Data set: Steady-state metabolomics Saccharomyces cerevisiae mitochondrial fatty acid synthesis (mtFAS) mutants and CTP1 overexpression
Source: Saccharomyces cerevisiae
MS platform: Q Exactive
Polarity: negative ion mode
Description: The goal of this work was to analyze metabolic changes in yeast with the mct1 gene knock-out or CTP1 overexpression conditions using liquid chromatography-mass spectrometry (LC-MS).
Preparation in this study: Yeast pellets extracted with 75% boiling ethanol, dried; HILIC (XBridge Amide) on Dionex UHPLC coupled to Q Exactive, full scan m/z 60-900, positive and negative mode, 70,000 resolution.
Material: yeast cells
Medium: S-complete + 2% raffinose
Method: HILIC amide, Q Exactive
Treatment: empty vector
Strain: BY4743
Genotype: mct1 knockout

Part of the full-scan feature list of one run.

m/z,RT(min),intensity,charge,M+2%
130.041,7.62,4.3e6,1,-
111.020,7.62,3.5e6,-,-
501.159,7.63,1.3e6,-,-
82.030,7.64,1.5e6,-,-
71.016,7.65,1.8e6,-,-
111.020,7.65,3.1e6,-,-
129.033,7.66,2.6e6,-,-
106.041,7.66,2.8e6,-,-
73.029,7.66,1.7e6,-,-
203.104,7.66,1.3e6,-,-
200.041,7.68,3.7e6,-,-
111.020,7.68,3.2e6,-,-
95.014,7.69,3.2e6,1,-
128.032,7.69,5.9e6,-,-
129.044,7.69,2.2e6,-,-
113.036,7.69,1.8e6,-,-
199.044,7.69,1.4e6,-,-
248.077,7.70,1.6e6,-,-
125.025,7.71,2.6e6,-,-
111.020,7.72,3.5e6,-,-
174.077,7.72,1.4e6,-,-
87.009,7.73,5.4e6,-,-
242.052,7.74,1.4e6,-,-
113.036,7.74,1.5e6,-,-
216.036,7.75,2.2e6,-,-
173.093,7.75,3.6e6,-,-
160.062,7.75,1.9e6,-,-
111.020,7.76,4.6e6,-,-
133.051,7.76,3.3e6,-,-
105.020,7.76,2.6e6,-,-
85.030,7.77,6.1e6,-,-
119.035,7.77,5.0e6,-,-
201.026,7.77,2.2e6,-,-
217.003,7.78,4.8e6,-,-
187.109,7.79,7.0e6,1,-
119.035,7.83,3.8e6,-,-
180.073,7.83,2.9e6,-,-
180.060,7.85,2.5e6,-,-
180.072,7.86,3.5e6,-,-
361.133,7.87,2.1e6,-,-
180.073,7.88,3.1e6,-,-
366.109,7.89,8.4e6,-,-
242.960,7.89,3.4e6,-,-
180.060,7.89,3.0e6,-,-
368.108,7.89,4.5e6,-,-
262.070,7.89,1.3e6,1,-
71.014,7.91,6.7e6,-,-
253.093,7.91,5.3e6,1,-
278.981,7.91,6.6e6,-,-
291.066,7.91,2.3e6,1,14
287.052,7.91,4.6e6,1,4
180.057,7.91,2.0e6,-,-
181.064,7.91,1.5e6,-,-
289.069,7.92,6.6e6,-,-
85.030,7.92,1.8e6,-,-
218.022,7.93,1.9e6,-,-
180.060,7.93,3.5e6,-,-
116.075,7.93,3.2e6,-,-
115.921,7.93,2.2e6,-,-
113.036,7.94,1.4e6,-,-
187.072,7.94,3.6e6,-,-
181.064,7.94,1.5e6,-,-
435.170,7.95,3.6e6,1,-
208.062,7.95,2.5e6,-,-
154.062,7.95,2.1e6,-,-
564.184,7.95,1.5e6,-,-
279.992,7.96,7.4e6,1,-
400.100,7.96,6.6e6,-,-
119.050,7.96,4.9e6,-,-
113.036,7.96,1.4e6,-,-
421.078,7.96,3.4e6,-,-
217.991,7.98,5.1e6,1,-
181.064,7.98,1.5e6,-,-
384.126,7.98,4.8e6,1,-
401.093,7.98,2.4e6,1,-
181.077,7.98,1.7e6,-,-
580.161,7.98,1.4e6,1,-
417.060,7.98,3.2e6,-,-
281.018,7.98,2.8e6,1,-
236.002,7.98,1.9e6,-,-
238.025,7.98,1.8e6,-,-
100.934,7.98,1.8e6,-,-
115.921,7.99,2.3e6,-,-
155.010,7.99,1.4e6,-,-
249.981,8.00,7.5e6,1,-
93.035,8.00,3.7e6,-,-
182.071,8.00,2.1e6,-,-
194.906,8.00,1.7e6,-,-
180.073,8.02,4.6e6,-,-
116.068,8.03,2.0e6,-,-
319.127,8.04,2.0e6,1,-
335.101,8.04,1.7e6,-,-
180.072,8.04,8.5e6,-,-
480.118,8.04,2.5e6,1,-
146.083,8.04,2.0e6,-,-
213.125,8.04,1.7e6,-,-
116.076,8.04,1.6e6,-,-
191.050,8.05,4.5e6,1,7
377.086,8.05,1.6e6,1,-
154.062,8.06,2.2e6,-,-
